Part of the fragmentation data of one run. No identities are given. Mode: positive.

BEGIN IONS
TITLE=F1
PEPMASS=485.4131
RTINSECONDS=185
137.0970 261
209.1280 334
227.1418 227
251.1185 227
337.2524 501
338.2510 253
405.0703 244
412.2825 999
413.2650 746
448.3109 339
449.3131 360
466.3128 609
467.3023 304
470.2888 827
END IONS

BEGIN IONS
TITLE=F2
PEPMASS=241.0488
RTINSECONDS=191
111.0784 50
119.0860 50
141.0911 50
162.9724 999
163.0801 52
164.9698 114
173.0776 51
180.9832 446
182.9793 118
193.0928 60
197.0194 55
198.9898 91
239.1220 118
239.1586 89
END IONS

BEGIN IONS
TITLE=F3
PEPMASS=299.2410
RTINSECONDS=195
147.0856 174
162.9735 255
180.9832 219
223.9384 180
231.9984 160
240.9879 199
251.0524 216
257.9773 205
284.0986 160
295.1815 174
296.9756 163
297.0236 154
297.1679 999
297.2054 154
END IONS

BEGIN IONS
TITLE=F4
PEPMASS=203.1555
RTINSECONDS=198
117.9574 259
121.0198 214
123.0662 245
157.0463 250
160.0729 214
160.1736 227
162.9726 999
163.9809 245
167.0321 223
170.0492 281
180.9870 326
181.0921 236
181.9794 236
183.1010 232
END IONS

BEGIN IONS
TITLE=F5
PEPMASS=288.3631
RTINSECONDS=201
59.9088 266
102.0931 288
120.1023 282
122.9933 331
180.9848 271
184.1302 288
187.1258 304
209.1176 380
213.1178 293
225.0742 277
244.2515 271
251.0777 298
273.2166 505
286.3106 999
END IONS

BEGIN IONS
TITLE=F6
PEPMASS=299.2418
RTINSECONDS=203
95.0477 529
135.0522 548
144.0966 637
151.1408 470
160.9930 500
162.9711 715
177.1110 539
196.0680 480
198.1240 470
223.1886 568
229.1644 999
237.1148 490
237.2221 509
297.1693 960
END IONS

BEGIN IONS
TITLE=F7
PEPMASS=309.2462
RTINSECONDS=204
101.0050 545
110.0615 545
172.9551 472
181.0303 518
230.9570 999
232.9532 944
233.9604 490
248.9666 645
277.1789 490
287.1149 481
300.1213 536
307.1226 490
307.1523 654
307.1927 690
END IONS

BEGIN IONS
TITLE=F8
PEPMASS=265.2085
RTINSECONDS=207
103.0019 301
120.1130 301
145.9994 307
176.0321 318
180.0946 324
184.0358 313
196.0904 452
207.1791 335
237.1058 307
245.8807 290
247.1303 391
249.0735 313
263.1234 999
263.1534 458
END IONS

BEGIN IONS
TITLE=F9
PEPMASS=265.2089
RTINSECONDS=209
101.0024 335
103.9816 348
119.9016 335
149.1003 368
187.0824 348
187.9515 335
204.9597 467
212.9989 361
215.9946 335
231.1438 335
236.9710 329
247.1272 342
263.1241 999
263.1590 677
END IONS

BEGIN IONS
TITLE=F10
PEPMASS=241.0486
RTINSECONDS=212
134.9781 54
140.1398 102
157.9924 58
162.9727 999
163.9958 64
168.8186 62
179.0491 57
180.9848 292
198.9865 63
199.9596 79
203.0864 57
207.1386 67
239.1230 221
239.1617 96
END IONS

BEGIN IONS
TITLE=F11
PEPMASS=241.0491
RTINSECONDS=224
134.9783 47
162.1185 41
162.9736 999
163.9743 123
180.9839 268
181.1214 48
181.9865 46
182.9821 54
189.1373 44
198.9925 51
209.1188 41
239.0001 41
239.1188 53
239.1653 44
END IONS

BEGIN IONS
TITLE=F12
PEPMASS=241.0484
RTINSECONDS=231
134.9807 118
136.9713 90
151.1505 83
160.9854 77
162.9717 999
163.1460 73
172.0633 84
179.1193 79
180.9819 380
181.1240 105
182.9818 90
183.0949 90
223.1351 90
239.1607 149
END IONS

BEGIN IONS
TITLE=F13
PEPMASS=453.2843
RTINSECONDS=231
123.0771 758
124.0348 861
239.8865 809
252.0406 689
281.1349 724
328.1544 724
358.1616 947
361.2409 758
373.1619 671
374.1671 706
375.2456 671
376.0053 999
383.2783 913
436.1398 740
END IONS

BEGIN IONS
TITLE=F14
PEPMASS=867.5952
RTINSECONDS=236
279.1303 42
431.0812 50
437.1982 92
453.1670 999
454.1691 260
454.2846 59
455.1685 150
455.2563 59
459.3026 49
495.2099 45
620.1276 45
663.0109 51
773.8376 44
778.1943 42
END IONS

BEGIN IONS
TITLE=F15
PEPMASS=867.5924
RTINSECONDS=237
158.9570 46
407.0111 49
451.2401 48
453.1017 50
453.1673 999
454.1686 420
455.1651 147
456.1711 90
525.1288 47
543.2944 43
598.8188 57
618.3148 51
819.1894 53
839.8138 55
END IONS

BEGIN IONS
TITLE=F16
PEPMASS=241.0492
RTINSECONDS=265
140.1590 62
155.9559 69
161.0738 74
162.9740 999
164.1311 64
171.0625 67
180.9856 124
182.9780 71
188.9701 74
193.1203 66
198.9919 98
207.1475 73
239.1275 88
239.1629 85
END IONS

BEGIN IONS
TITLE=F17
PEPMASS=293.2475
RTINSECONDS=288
139.8318 454
145.0992 416
160.1301 999
161.1319 407
178.0975 546
203.1009 509
214.0135 426
227.0008 546
235.1367 389
248.0153 435
252.1603 454
266.9333 537
275.1653 407
291.1930 666
END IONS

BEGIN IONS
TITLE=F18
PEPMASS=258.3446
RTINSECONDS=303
110.9800 518
119.0826 500
121.0965 462
123.0774 490
187.9408 527
188.0227 481
189.0007 490
189.1637 509
207.1722 999
219.1002 897
232.9241 500
234.9417 536
250.1489 444
256.2593 462
END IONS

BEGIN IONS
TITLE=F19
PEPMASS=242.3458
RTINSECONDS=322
77.0471 131
128.9535 143
132.9862 152
152.9885 146
153.9745 140
162.9728 999
180.9828 250
181.1189 140
188.1044 175
195.0359 164
202.0787 205
213.1413 137
221.0301 131
223.1740 134
END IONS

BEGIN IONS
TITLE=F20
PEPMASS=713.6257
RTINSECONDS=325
226.9488 999
256.9319 874
291.1924 927
352.2222 839
379.2771 945
382.2672 892
444.8434 874
451.2493 999
570.5842 999
587.2393 927
631.9169 839
637.0593 927
662.2432 839
662.3303 945
END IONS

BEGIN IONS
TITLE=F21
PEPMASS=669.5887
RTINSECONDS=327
91.0576 799
226.9525 999
249.1837 799
335.2140 750
350.8941 816
362.9226 766
467.8412 833
467.9143 883
475.3250 883
571.8159 783
595.2902 899
618.9148 799
631.3119 783
646.0705 766
END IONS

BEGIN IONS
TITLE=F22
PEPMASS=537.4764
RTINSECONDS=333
142.0571 565
262.9115 657
327.1643 552
399.3050 565
399.8618 578
416.8652 578
422.8544 552
423.3087 552
451.8368 565
471.0829 657
478.9799 710
498.4825 999
518.3484 710
528.4815 657
END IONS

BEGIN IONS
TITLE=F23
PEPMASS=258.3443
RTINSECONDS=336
133.1055 400
151.8364 500
166.9858 361
175.0701 376
178.0073 415
178.9456 400
189.1632 376
192.0049 353
203.1747 353
215.0861 369
226.9530 361
237.1089 353
241.2693 599
256.2639 999
END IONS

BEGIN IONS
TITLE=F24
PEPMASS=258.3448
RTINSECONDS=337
95.0846 663
136.9574 584
163.1487 539
179.0840 584
186.9599 651
189.1646 999
190.1707 629
192.9435 550
214.1213 663
218.9670 539
240.2704 528
241.0097 663
256.0681 528
256.2609 752
END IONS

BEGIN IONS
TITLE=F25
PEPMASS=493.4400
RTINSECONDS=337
142.0594 426
200.1024 494
230.1082 999
232.9268 472
236.1508 449
277.1757 449
297.1506 460
374.2020 460
399.8099 505
447.1201 449
454.4457 662
472.6862 472
491.2636 438
491.3274 438
END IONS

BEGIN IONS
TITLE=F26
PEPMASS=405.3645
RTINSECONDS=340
200.9461 628
216.0299 771
221.9393 785
233.1488 671
320.9250 685
327.1788 628
343.2322 642
358.2036 756
360.1909 642
365.1586 628
385.0651 628
388.2340 999
389.1561 656
402.0853 656
END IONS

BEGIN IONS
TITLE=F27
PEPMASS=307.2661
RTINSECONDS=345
165.1574 304
170.9922 304
195.1052 354
209.0850 304
229.9180 285
236.0956 310
241.0343 297
241.8691 304
261.0816 291
263.1497 335
300.8594 348
305.1564 999
305.2106 923
305.2597 443
END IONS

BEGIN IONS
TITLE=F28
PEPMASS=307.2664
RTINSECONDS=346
89.8634 377
140.1449 333
158.9621 363
162.9745 429
179.1426 377
212.9495 303
229.9000 348
232.1258 326
239.9729 333
268.9200 326
287.1454 407
287.1855 348
305.1564 999
305.2071 925
END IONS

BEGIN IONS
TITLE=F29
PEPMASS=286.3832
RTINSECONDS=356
106.9548 517
111.1142 505
120.1001 540
131.0795 647
165.1655 505
173.0595 529
203.0701 494
206.1753 494
207.1307 505
217.0753 517
217.1201 623
226.1177 588
227.1721 540
284.2946 999
END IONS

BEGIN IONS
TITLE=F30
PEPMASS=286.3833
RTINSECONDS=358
132.9860 352
159.9497 400
173.0699 344
180.2097 344
197.0643 416
212.8975 392
215.2031 407
220.9343 999
225.1851 392
247.0055 368
258.1262 368
260.9631 423
271.1733 359
284.2937 559
END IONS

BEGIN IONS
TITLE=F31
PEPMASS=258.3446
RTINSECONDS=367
123.1191 81
125.0990 78
151.1115 73
170.0491 105
188.0907 87
197.9761 71
202.0361 87
207.1705 75
219.0971 102
233.9787 84
236.9434 84
249.0703 85
256.2648 245
256.2980 999
END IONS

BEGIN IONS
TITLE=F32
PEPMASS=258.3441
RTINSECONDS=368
95.0846 70
133.0711 67
165.1652 89
166.8958 66
179.9604 109
208.1310 77
216.1438 76
222.7996 67
230.0992 74
232.9355 71
238.1333 76
239.1692 69
256.2646 99
256.2984 999
END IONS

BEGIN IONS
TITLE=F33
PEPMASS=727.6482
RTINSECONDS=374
135.0523 862
244.1210 901
268.9624 940
324.8899 901
420.2477 999
447.2086 901
471.8257 960
495.1699 862
570.9495 960
601.9735 920
609.3137 901
611.0192 940
623.1337 901
726.1358 862
END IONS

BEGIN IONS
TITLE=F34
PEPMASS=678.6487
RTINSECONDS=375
222.0843 666
247.2011 999
262.9136 505
294.9048 715
414.2204 542
416.9015 542
459.1447 604
512.1199 518
526.7809 542
553.2737 518
602.0809 530
603.6247 542
613.1606 505
665.1283 617
END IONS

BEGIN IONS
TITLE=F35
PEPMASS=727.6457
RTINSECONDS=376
158.9672 799
207.0675 676
226.9494 661
370.1602 676
409.2185 861
452.7467 676
457.3094 661
461.2153 676
547.9656 691
568.3001 691
593.8053 999
606.2729 738
632.8074 722
723.4963 845
END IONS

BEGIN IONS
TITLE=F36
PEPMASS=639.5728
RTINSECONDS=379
158.9646 808
166.0717 434
226.9514 704
245.0847 478
254.1771 382
313.2124 808
333.1984 521
340.9024 513
435.0563 365
553.2950 999
555.2976 417
636.8729 452
637.3600 417
639.5823 817
END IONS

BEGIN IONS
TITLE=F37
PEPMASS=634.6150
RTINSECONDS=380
155.0702 710
186.0957 579
226.9512 539
247.1992 999
273.2214 644
301.1285 605
309.1297 552
362.9283 959
391.1956 618
513.2599 815
553.2926 539
573.7773 907
632.3366 644
632.4216 579
END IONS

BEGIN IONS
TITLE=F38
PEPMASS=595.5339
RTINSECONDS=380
171.0645 999
205.0851 515
207.0645 589
253.1187 526
321.2528 515
339.8195 505
393.2053 526
452.7719 526
483.4231 673
497.2399 536
509.2703 652
510.2756 515
550.6234 536
556.4658 547
END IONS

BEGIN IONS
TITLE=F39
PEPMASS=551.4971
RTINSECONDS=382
188.9185 594
271.1403 715
277.1752 675
287.1476 648
313.2260 797
329.2081 999
435.9243 634
438.8247 621
442.2366 715
453.2209 918
465.2447 945
478.8276 607
486.6573 729
549.2921 783
END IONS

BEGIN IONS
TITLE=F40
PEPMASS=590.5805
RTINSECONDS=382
139.0354 494
177.1112 597
236.1571 515
305.2067 515
313.2137 752
315.2011 505
331.1657 587
356.8076 659
390.8810 515
410.1528 639
459.2389 494
573.3986 968
574.4017 999
587.3242 567
END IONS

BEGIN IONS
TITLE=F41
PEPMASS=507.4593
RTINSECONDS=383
171.0688 559
243.1248 999
288.9186 400
337.1950 390
346.9877 400
381.1881 410
421.2114 700
421.2686 410
422.2411 460
443.1370 420
466.7959 529
483.1349 430
500.0084 420
505.2276 440
END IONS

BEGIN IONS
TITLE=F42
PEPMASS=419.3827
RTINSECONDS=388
127.0356 736
149.0223 736
223.0254 841
292.1267 718
292.9197 771
295.0519 893
300.9081 718
329.8402 806
341.8289 771
345.2070 736
350.9013 893
380.2036 999
399.0188 823
403.2590 841
END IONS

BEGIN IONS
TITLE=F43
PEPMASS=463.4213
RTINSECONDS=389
111.0533 792
187.1314 886
199.0860 999
218.0701 792
219.0997 924
220.9384 924
229.1224 735
283.1975 773
309.1613 773
327.9349 754
337.1615 829
377.1951 886
398.8400 829
461.2922 754
END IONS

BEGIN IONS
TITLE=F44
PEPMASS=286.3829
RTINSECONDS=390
75.9750 525
104.8946 525
119.0860 474
135.0223 500
141.0770 525
141.1219 512
169.1915 627
209.1946 781
220.9325 653
261.2105 512
268.3039 973
279.2668 768
284.3022 948
284.3314 999
END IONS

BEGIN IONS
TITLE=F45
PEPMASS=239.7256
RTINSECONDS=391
101.9485 420
132.0745 470
151.0919 470
155.9287 470
181.0974 470
181.9794 470
190.1073 453
198.9568 428
202.2144 437
203.1142 999
204.1144 428
216.9930 479
218.1317 680
225.1438 613
END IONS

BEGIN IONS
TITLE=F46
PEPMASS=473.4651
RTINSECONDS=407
165.1270 916
173.0767 895
174.0240 958
264.1031 853
300.1838 958
334.9079 937
337.8493 999
349.0217 853
351.2631 874
365.2574 916
406.2855 958
434.2767 916
461.9164 853
470.3794 978
END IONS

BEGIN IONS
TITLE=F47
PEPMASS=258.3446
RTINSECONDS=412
127.0356 345
147.0376 397
155.9859 389
165.1602 397
198.1130 470
207.1820 411
213.1413 367
219.0967 404
219.1380 426
227.1809 419
228.1537 389
241.1953 360
256.2669 999
256.2902 624
END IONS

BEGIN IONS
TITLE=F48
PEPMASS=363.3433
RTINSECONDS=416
90.9816 309
112.0494 291
134.0898 297
158.9602 392
220.0313 369
226.9489 672
261.0851 333
286.3119 999
291.1956 351
294.2356 309
325.2107 815
338.9215 291
343.2181 327
361.2312 410
END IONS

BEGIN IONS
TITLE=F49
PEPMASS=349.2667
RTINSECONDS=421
191.1513 276
226.1056 347
245.1561 283
248.1325 298
250.9456 298
270.3149 999
271.2059 319
299.1504 305
301.1763 680
309.2068 312
316.1663 291
319.1949 298
341.9983 319
347.2591 305
END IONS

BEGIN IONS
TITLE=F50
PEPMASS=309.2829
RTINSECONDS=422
120.0870 874
173.1039 928
183.0494 963
195.9485 856
233.1488 892
278.0977 928
279.0641 945
281.2455 928
283.9080 928
290.2154 874
295.6779 928
296.6778 999
306.6930 928
307.1503 892
END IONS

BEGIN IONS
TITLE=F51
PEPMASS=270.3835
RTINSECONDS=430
119.0839 745
128.9920 999
155.1075 813
158.9547 796
166.1667 949
193.2008 847
198.0990 915
208.9501 830
211.1157 898
214.9200 762
215.1213 830
227.1300 779
254.1170 966
268.1997 813
END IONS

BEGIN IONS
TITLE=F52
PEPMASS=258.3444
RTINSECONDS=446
113.1345 560
132.0494 549
149.0956 549
153.0698 571
165.1685 560
178.0712 505
190.9863 505
203.1097 505
207.1736 823
208.1197 670
208.1772 571
211.1129 680
227.2140 527
256.2599 999
END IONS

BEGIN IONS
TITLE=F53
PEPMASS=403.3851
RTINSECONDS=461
202.8658 368
205.0818 513
227.1210 347
287.9453 492
293.2433 277
305.0677 326
305.9267 284
325.0264 305
325.8987 430
372.2342 368
374.2792 340
382.1888 284
387.2506 298
401.2300 999
END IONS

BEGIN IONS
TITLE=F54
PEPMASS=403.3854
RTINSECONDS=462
140.0720 769
205.0880 884
215.1066 628
237.2285 576
287.1995 602
288.9268 731
289.1755 576
291.1719 640
337.1912 653
371.8081 640
385.1938 576
390.7433 692
401.2528 999
401.7540 576
END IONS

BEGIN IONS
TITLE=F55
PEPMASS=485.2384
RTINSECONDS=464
123.1170 328
155.0702 322
183.1246 328
217.9348 328
220.9383 349
349.1739 328
385.1897 356
399.9970 397
442.2637 376
447.3549 335
482.5292 999
482.5791 342
483.3110 760
483.5388 376
END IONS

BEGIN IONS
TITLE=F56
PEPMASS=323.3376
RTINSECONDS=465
135.0478 337
137.0576 337
151.0724 295
157.0663 295
245.1575 317
247.2018 324
249.1364 302
252.9764 352
285.2769 999
305.1719 317
316.6830 443
320.0273 337
321.1638 373
321.2348 844
END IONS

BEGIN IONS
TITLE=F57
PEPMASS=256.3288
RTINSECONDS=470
102.0903 661
110.0177 661
143.0881 702
151.0723 756
156.9514 675
189.2138 864
191.0135 716
196.9494 756
202.9875 756
220.1404 675
236.9494 729
239.0464 716
240.2688 999
241.1919 648
END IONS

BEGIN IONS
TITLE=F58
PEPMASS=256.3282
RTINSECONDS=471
100.8964 980
113.0605 905
126.0417 961
133.0997 849
170.9559 999
175.1490 811
188.9895 811
219.0524 886
222.1584 905
226.0874 830
229.1102 886
230.9904 943
237.1762 886
254.2532 980
END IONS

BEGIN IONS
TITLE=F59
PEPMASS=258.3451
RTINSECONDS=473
106.8889 95
135.0478 115
149.1320 99
155.1049 103
183.9442 120
207.1935 99
219.1350 105
221.0626 103
224.2037 130
228.1386 111
234.9569 97
250.9329 97
256.2622 999
256.2997 144
END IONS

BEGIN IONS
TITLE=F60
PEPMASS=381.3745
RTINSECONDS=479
108.0874 826
122.0551 775
158.9345 964
167.0681 826
175.1438 999
246.1148 792
256.0553 758
256.1286 792
295.1646 913
308.6821 861
324.2769 758
324.8864 878
355.6733 809
379.2453 809
END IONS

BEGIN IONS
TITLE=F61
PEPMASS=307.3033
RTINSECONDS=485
101.0028 192
135.1194 205
164.0624 205
177.1614 363
223.0491 201
225.9050 201
240.9171 213
259.2410 299
275.1719 248
304.9772 196
305.1590 999
305.2037 538
305.2418 329
305.3179 201
END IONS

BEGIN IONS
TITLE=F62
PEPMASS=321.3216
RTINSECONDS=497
115.0775 517
144.0970 508
150.9478 437
172.9000 437
185.8899 482
241.9905 428
273.1760 455
273.1990 473
274.1075 491
285.2476 428
293.1330 562
295.1994 455
301.2090 803
319.2584 999
END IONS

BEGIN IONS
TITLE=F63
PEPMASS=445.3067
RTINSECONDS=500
171.1434 388
198.0542 485
201.0787 350
207.0074 358
215.9044 388
226.9501 373
233.2156 380
251.2293 380
349.2709 507
354.9084 410
399.0149 365
423.0263 358
443.2842 999
443.3359 910
END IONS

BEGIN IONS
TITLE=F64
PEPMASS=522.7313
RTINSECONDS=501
131.0750 999
200.9491 753
327.9569 737
336.9358 769
337.2061 704
377.1838 819
421.2729 704
424.4480 835
447.1758 901
461.1516 884
470.5653 933
475.2818 720
480.1003 901
512.3956 704
END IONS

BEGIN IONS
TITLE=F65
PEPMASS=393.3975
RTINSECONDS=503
151.1094 139
195.0957 271
215.1012 145
237.9066 130
242.0400 148
243.9444 142
246.1216 142
282.9072 133
327.2332 136
329.1942 133
354.2046 210
362.1766 154
391.1767 130
391.2577 999
END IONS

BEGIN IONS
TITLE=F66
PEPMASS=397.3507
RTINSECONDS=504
121.0943 769
149.1346 999
185.1391 845
217.0138 711
229.1106 692
285.1735 769
328.2236 730
335.1158 692
355.2162 769
359.1986 730
369.3380 711
381.2795 845
395.2127 865
395.2496 865
END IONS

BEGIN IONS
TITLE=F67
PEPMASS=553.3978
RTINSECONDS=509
137.0926 724
158.9622 884
176.0245 710
219.1733 768
277.1130 695
291.1312 970
385.1665 869
414.8203 695
437.2339 999
498.9632 797
527.9772 753
550.4105 884
551.3768 695
551.5037 768
END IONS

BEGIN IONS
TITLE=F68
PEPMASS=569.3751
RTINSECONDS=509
139.1129 696
216.0591 440
226.9493 999
233.0591 440
238.9263 458
294.9365 623
313.2738 706
326.2616 422
354.4100 541
361.8846 430
362.9240 623
427.1819 422
533.2587 495
567.3619 669
END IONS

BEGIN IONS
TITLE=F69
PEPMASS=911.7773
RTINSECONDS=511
226.9551 38
311.9350 29
381.2750 33
401.3633 27
464.2757 35
522.5065 32
553.2557 999
553.3328 37
554.2573 252
555.2608 140
556.0812 36
727.6179 28
819.7141 29
838.2704 27
END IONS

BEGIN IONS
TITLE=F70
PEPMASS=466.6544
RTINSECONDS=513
175.1280 381
185.0088 317
221.0832 349
225.0922 388
242.2840 674
243.2823 317
260.9081 444
272.9188 460
282.8726 317
294.9389 317
336.1613 325
391.2741 325
425.2684 999
426.2683 951
END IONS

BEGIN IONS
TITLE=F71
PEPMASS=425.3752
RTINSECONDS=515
123.0068 489
214.9639 551
218.1996 418
226.9516 489
288.9226 999
314.6612 469
324.3169 551
338.2959 428
338.9000 510
347.2560 908
354.2680 418
379.1495 408
382.8391 551
423.2611 714
END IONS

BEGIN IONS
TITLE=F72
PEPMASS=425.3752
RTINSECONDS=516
139.0731 317
154.1599 311
190.1377 337
246.0028 398
253.1887 304
282.8999 283
288.9207 999
308.9028 337
327.7981 378
363.7116 283
382.2873 324
386.2689 283
400.7023 317
419.4779 311
END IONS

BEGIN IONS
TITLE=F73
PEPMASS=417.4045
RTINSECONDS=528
133.0851 119
193.1188 999
237.1112 534
237.1830 121
239.1267 119
258.1361 116
265.9662 137
361.7111 142
378.2442 134
379.2700 124
380.2679 129
397.2171 119
415.2183 159
415.2775 175
END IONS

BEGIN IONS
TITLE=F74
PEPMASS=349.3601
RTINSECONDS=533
144.1017 537
216.1646 473
279.1540 548
301.3193 516
306.2960 612
310.1070 698
328.7573 591
332.3568 537
337.6813 548
347.1896 559
347.2188 687
347.2576 999
347.2919 516
347.3178 559
END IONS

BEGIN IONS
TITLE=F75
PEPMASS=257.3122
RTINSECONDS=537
97.0661 741
123.0905 561
131.1067 516
135.1154 999
166.1179 584
175.1676 662
177.1588 550
178.9886 595
189.1619 528
211.1214 595
218.1494 685
219.2105 572
220.2055 561
226.1444 707
END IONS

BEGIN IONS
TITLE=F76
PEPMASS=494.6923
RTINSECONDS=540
158.9798 264
179.9827 295
211.1475 238
226.9492 999
277.0800 290
287.1525 238
288.9195 528
289.9341 476
356.9102 673
362.9234 367
371.1756 279
405.2595 233
408.2813 243
492.5511 652
END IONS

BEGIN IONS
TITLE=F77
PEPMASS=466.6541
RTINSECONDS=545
149.0421 905
187.1151 980
240.1857 848
284.2867 830
317.1788 962
328.9590 962
366.9476 867
376.7777 830
411.1122 830
432.4456 962
448.8387 886
459.0597 999
463.9968 886
464.2969 848
END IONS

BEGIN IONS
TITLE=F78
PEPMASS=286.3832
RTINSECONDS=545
102.0891 127
142.0903 150
145.1040 147
162.0628 133
200.2048 130
226.2192 147
228.2888 197
237.0078 160
243.0559 137
243.2173 137
260.1888 143
263.8670 140
268.2940 147
284.2930 999
END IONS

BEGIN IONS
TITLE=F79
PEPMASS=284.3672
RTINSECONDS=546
102.0911 956
132.1270 826
170.1841 826
200.1935 804
214.2144 934
215.1561 891
225.1639 999
251.1975 891
268.3004 934
END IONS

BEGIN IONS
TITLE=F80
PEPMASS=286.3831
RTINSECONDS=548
140.9708 22
163.1490 24
220.9336 97
284.2936 999
END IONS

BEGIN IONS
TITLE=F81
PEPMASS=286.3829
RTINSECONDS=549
97.1017 67
121.1033 86
159.9223 85
184.1822 61
205.0458 74
206.2642 67
220.9346 251
227.1725 67
232.1083 75
238.1647 66
241.1464 80
252.0790 77
268.2980 102
284.2942 999
END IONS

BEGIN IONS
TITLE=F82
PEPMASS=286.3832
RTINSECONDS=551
129.9386 95
130.1246 105
153.1390 90
170.9902 88
207.1023 88
208.9245 86
211.2028 99
216.8997 103
220.9351 185
250.2594 90
262.8569 90
268.2951 112
271.2392 137
284.2924 999
END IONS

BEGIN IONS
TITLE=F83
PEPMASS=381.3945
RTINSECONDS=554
109.1008 999
127.1073 128
166.0359 134
182.9713 140
248.0666 157
312.1985 154
314.8550 149
316.1486 172
339.2880 143
360.8065 172
365.3473 195
378.7192 125
379.1746 125
379.2832 125
END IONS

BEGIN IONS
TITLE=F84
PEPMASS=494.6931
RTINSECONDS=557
158.9656 369
183.0950 318
212.0996 274
226.9503 999
231.1416 255
242.8480 255
288.9257 439
289.9371 299
330.1291 286
345.6912 293
396.1936 267
398.9629 274
466.3269 337
492.5300 261
END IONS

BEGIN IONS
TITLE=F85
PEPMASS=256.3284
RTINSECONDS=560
77.9580 584
107.0825 571
109.1015 571
188.9762 999
189.1595 779
207.1737 727
212.2420 623
213.8306 610
223.0168 571
223.1446 804
224.2189 584
233.9001 636
238.2505 960
254.1173 571
END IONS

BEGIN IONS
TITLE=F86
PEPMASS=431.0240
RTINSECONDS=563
128.9535 90
158.9637 427
226.9494 999
228.9597 102
233.2276 82
241.1766 86
278.8844 94
294.9327 96
311.2885 147
352.2854 80
362.9268 139
391.1719 92
428.2271 96
429.3186 100
END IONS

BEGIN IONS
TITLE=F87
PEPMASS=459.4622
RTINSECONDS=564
141.0677 538
184.8928 999
195.0639 815
209.1574 553
261.1485 523
269.9984 876
320.8860 722
349.1558 538
370.6967 784
392.2082 692
450.8059 646
457.2843 615
457.3264 507
END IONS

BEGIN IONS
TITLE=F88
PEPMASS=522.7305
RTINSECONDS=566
173.1330 666
226.9523 999
252.8915 567
289.1796 543
301.2126 641
303.1565 530
327.1111 543
350.9394 530
382.2947 530
404.0355 604
459.3368 851
468.2897 654
486.2810 567
520.7443 555
END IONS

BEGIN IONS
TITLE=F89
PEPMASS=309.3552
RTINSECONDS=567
44.9304 447
205.1879 399
208.0882 419
246.1338 428
247.1338 409
258.0750 504
263.2761 457
266.1638 409
267.0540 419
270.8883 419
279.2071 666
291.2944 466
307.1553 666
307.2617 999
END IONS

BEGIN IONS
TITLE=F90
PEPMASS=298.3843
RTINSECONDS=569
117.9142 59
158.9672 58
181.0144 45
256.2621 999
257.2631 257
258.2571 49
259.2781 45
END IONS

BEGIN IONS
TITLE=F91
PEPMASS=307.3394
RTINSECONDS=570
76.9110 86
110.0952 83
146.1200 120
165.1605 86
171.1202 96
213.1446 77
218.8822 75
226.2166 86
232.9031 73
259.9612 94
304.2590 81
305.1579 999
305.2028 83
305.2420 118
END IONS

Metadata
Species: Cyanobacteria
MS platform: maXis
Study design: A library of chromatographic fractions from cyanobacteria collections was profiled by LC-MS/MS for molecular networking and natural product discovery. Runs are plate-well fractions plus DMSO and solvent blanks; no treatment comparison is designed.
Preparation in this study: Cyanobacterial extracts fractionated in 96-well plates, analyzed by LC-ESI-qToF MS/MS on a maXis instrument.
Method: LC-ESI-qToF MS/MS, maXis
Data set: Cyanobacteria
